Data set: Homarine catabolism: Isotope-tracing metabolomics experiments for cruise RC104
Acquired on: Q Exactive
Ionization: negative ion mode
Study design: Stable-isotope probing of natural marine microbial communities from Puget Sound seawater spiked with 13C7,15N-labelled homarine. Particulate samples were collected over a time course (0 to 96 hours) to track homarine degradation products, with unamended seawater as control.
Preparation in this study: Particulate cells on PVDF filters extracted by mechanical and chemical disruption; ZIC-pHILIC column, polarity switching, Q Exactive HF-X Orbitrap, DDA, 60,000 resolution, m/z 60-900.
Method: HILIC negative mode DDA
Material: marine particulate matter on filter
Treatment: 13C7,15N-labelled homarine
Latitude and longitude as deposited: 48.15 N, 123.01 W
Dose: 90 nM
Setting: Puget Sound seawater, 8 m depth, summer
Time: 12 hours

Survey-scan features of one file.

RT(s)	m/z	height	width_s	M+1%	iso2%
1261	93.0081	1.0e5	22	-	-
1261	144.0557	8.2e4	16	-	-
1261	160.0507	7.7e4	22	-	-
1261	177.0774	7.0e4	37	-	-
1261	150.0299	6.9e4	15	-	-
1261	173.0460	5.9e4	22	-	-
1261	89.0132	5.1e4	19	-	-
1261	190.0726	5.0e4	21	-	-
1261	135.0301	4.5e4	17	-	-
1261	191.0567	4.2e4	14	-	-
1261	165.0772	3.3e4	20	-	-
1261	135.0665	3.3e4	31	-	-
1261	174.0775	3.2e4	11	-	-
1261	228.0885	3.1e4	21	-	-
1261	132.0192	3.0e4	11	-	-
1261	92.0322	2.9e4	21	-	-
1261	155.0453	2.7e4	6	-	-
1261	94.0398	2.6e4	21	-	-
1261	112.0503	2.5e4	15	-	-
1261	159.0303	2.3e4	26	-	-
1261	139.0614	2.2e4	17	-	-
1261	210.0778	2.2e4	30	-	-
1261	126.0185	2.1e4	14	-	-
1261	230.1043	2.0e4	31	-	-
1261	84.0442	2.0e4	69	-	-
1261	147.0553	2.0e4	42	-	-
1261	196.0623	2.0e4	34	-	-
1261	164.0649	1.9e4	29	-	-
1261	108.0442	1.9e4	81	-	-
1261	220.0836	1.9e4	28	-	-
1261	93.0275	1.8e4	36	-	-
1261	127.0137	1.7e4	43	-	-
1261	242.1043	1.7e4	17	-	-
1261	122.0234	1.7e4	14	-	-
1261	93.0000	1.5e4	68	-	-
1261	126.0661	1.4e4	9	-	-
1263	66.0085	9.6e4	8	-	-
1263	65.9972	8.6e4	23	-	-
1263	76.9867	5.3e4	15	-	-
1263	193.0725	4.5e4	13	-	-
1263	69.0081	4.4e4	8	-	-
1263	151.0503	4.4e4	9	-	-
1263	104.0241	4.0e4	14	-	-
1263	112.0392	3.9e4	25	-	-
1263	108.0384	3.5e4	14	-	-
1263	115.0137	3.2e4	11	-	-
1263	217.0725	2.9e4	15	-	-
1263	149.0346	2.7e4	9	-	-
1263	126.0297	2.5e4	23	-	-
1263	115.0500	2.3e4	55	-	-
1263	167.0566	1.9e4	20	-	-
1263	219.0883	1.8e4	21	-	-
1263	168.0405	1.8e4	21	-	-
1264	94.0034	4.6e4	8	-	-
1264	182.0563	2.1e4	19	-	-
1264	165.0407	1.9e4	25	-	-
1264	226.0727	1.7e4	17	-	-
1264	121.0031	1.7e4	45	-	-
1264	109.0031	1.7e4	20	-	-
1264	92.9743	1.5e4	9	-	-
1264	112.0028	1.4e4	37	-	-
1265	212.1327	3.5e4	24	-	-
1265	305.8740	1.8e4	43	-	-
1265	189.0410	1.5e4	26	-	-
1265	61.0255	1.4e4	17	-	-
1265	131.0433	1.4e4	20	-	-
1267	202.9178	1.7e4	12	-	-
1267	130.9627	1.3e4	9	-	-
1268	141.0003	7.5e4	28	-	-
1268	121.0282	3.0e4	20	-	-
1268	344.8516	2.3e4	30	-	-
1268	264.8996	2.0e4	26	-	-
1268	228.9277	1.8e4	179	-	-
1269	61.0163	2.1e4	12	-	-
1269	157.0104	1.6e4	14	-	-
1271	212.0545	9.4e4	32	-	-
1271	73.0156	1.7e4	36	-	-
1271	291.8688	1.5e4	16	-	-
1272	221.1539	2.3e4	13	-	-
1272	181.0722	2.0e4	25	-	-
1272	327.8629	1.9e4	32	-	-
1272	236.9143	1.4e4	12	-	-
1273	214.0808	1.0e5	7	-	-
1273	286.8885	2.0e4	20	-	-
1274	98.9478	1.6e4	16	-	-
1274	347.8587	1.3e4	25	-	-
1276	147.0302	3.0e4	13	-	-
1276	225.0888	2.2e4	11	-	-
1276	243.0997	1.7e4	41	-	-
1276	165.0185	1.6e4	12	-	-
1276	102.0184	1.4e4	9	-	-
1277	61.1148	9.7e4	18	-	-
1277	211.2803	4.9e4	12	-	-
1277	212.8731	4.8e4	20	-	-
1277	208.9407	1.8e4	25	-	-
1277	293.1758	1.8e4	36	-	-
1277	235.1209	1.7e4	41	-	-
1277	382.8167	1.5e4	16	-	-
1277	156.9385	1.4e4	13	-	-
1279	121.0283	3.2e4	17	-	-
1279	264.8995	2.3e4	23	-	-
1279	157.0104	1.5e4	8	-	-
1279	324.8546	1.3e4	12	-	-
1280	171.1383	1.9e4	14	-	-
1280	135.0382	1.7e4	15	-	-
1280	212.0264	1.3e4	7	-	-
1281	297.8855	1.8e4	17	-	-
1282	211.2801	4.3e4	6	-	-
1282	134.9808	1.3e4	26	-	-
1284	212.0936	9.1e4	12	-	-
1284	247.9117	1.7e4	44	-	-
1285	61.0165	2.0e4	16	-	-
1285	249.8957	1.8e4	12	-	-
1285	160.9091	1.4e4	31	-	-
1288	217.0725	1.8e4	12	-	-
1288	218.1044	1.7e4	11	-	-
1288	194.0564	1.5e4	25	-	-
1288	218.0679	1.3e4	18	-	-
1288	149.0823	1.3e4	11	-	-
1288	198.9537	1.3e4	36	-	-
1288	155.0353	1.3e4	8	-	-
1289	220.9159	1.5e4	13	-	-
1291	156.9074	3.7e4	31	-	-
1291	188.0569	3.4e4	7	-	-
1291	199.0619	2.1e4	14	-	-
1291	224.9070	1.8e4	11	-	-
1291	219.0883	1.7e4	9	-	-
1291	71.0125	1.7e4	29	-	-
1291	136.0141	1.6e4	56	-	-
1291	230.0681	1.4e4	14	-	-
1291	178.0725	1.3e4	17	-	-
1292	302.8653	2.1e4	26	-	-
1292	157.0108	1.3e4	14	-	-
1293	61.0008	1.1e5	13	-	-
1293	62.9981	2.5e4	12	-	-
1293	137.0709	1.7e4	76	-	-
1293	290.8660	1.5e4	50	-	-
1293	88.0027	1.4e4	42	-	-
1294	92.9743	1.7e4	26	-	-
1295	388.8339	2.6e4	62	-	-
1295	61.0144	1.5e4	15	-	-
1297	212.1326	3.1e4	16	-	-
1302	146.0462	1.4e4	20	-	-
1302	227.9154	1.3e4	73	-	-
1304	114.0548	1.5e4	43	-	-
1305	61.1147	8.9e4	13	-	-
1305	211.2804	4.6e4	17	-	-
1305	174.9402	1.3e4	9	-	-
1306	264.8994	1.8e4	12	-	-
1306	277.8893	1.3e4	35	-	-
1307	204.9125	1.9e4	81	-	-
1307	254.9260	1.4e4	19	-	-
1307	143.0703	1.4e4	57	-	-
1308	274.8808	2.8e4	9	-	-
1308	380.8528	2.1e4	9	-	-
1308	211.0619	1.4e4	31	-	-
1308	139.0138	1.3e4	24	-	-
1310	61.0361	3.3e4	35	-	-
1310	157.0100	2.2e4	16	-	-
1310	249.8957	1.5e4	51	-	-
1311	141.0003	8.0e4	33	-	-
1311	212.0176	4.1e4	8	-	-
1311	61.0156	3.0e4	26	-	-
1311	146.0237	2.4e4	23	-	-
1311	215.0822	1.9e4	85	-	-
1311	96.0316	1.3e4	14	-	-
1312	250.9475	2.4e4	56	-	-
1312	184.0066	2.3e4	83	-	-
1312	229.0841	1.9e4	29	-	-
1312	196.0622	1.6e4	30	-	-
1312	121.0588	1.6e4	9	-	-
1312	124.0392	1.5e4	27	-	-
1312	238.9483	1.4e4	64	-	-
1314	212.1228	1.8e4	84	-	-
1314	61.0042	1.6e4	36	-	-
1315	146.0462	1.9e4	26	-	-
1315	212.0252	1.7e4	88	-	-
1315	206.1624	1.5e4	79	-	-
1315	151.0696	1.5e4	45	-	-
1315	178.0725	1.5e4	13	-	-
1315	92.0129	1.5e4	58	-	-
1315	61.0091	1.3e4	28	-	-
1316	288.8865	1.9e4	31	-	-
1316	71.0125	1.3e4	18	-	-
1316	380.8525	1.3e4	10	-	-
1318	249.8836	2.2e4	8	-	-
1318	72.9918	2.2e4	72	-	-
1318	108.0442	1.9e4	9	-	-
1318	153.0659	1.7e4	9	-	-
1318	230.0681	1.3e4	29	-	-
1319	220.0835	1.9e4	13	-	-
1319	123.0664	1.7e4	18	-	-
1319	255.0998	1.7e4	16	-	-
1319	344.8513	1.5e4	17	-	-
1319	147.0190	1.5e4	18	-	-
1320	212.0172	3.9e4	12	-	-
1320	129.0545	2.2e4	18	-	-
1320	142.9621	1.7e4	11	-	-
1320	228.9277	1.5e4	14	-	-
1320	211.0666	1.5e4	15	-	-
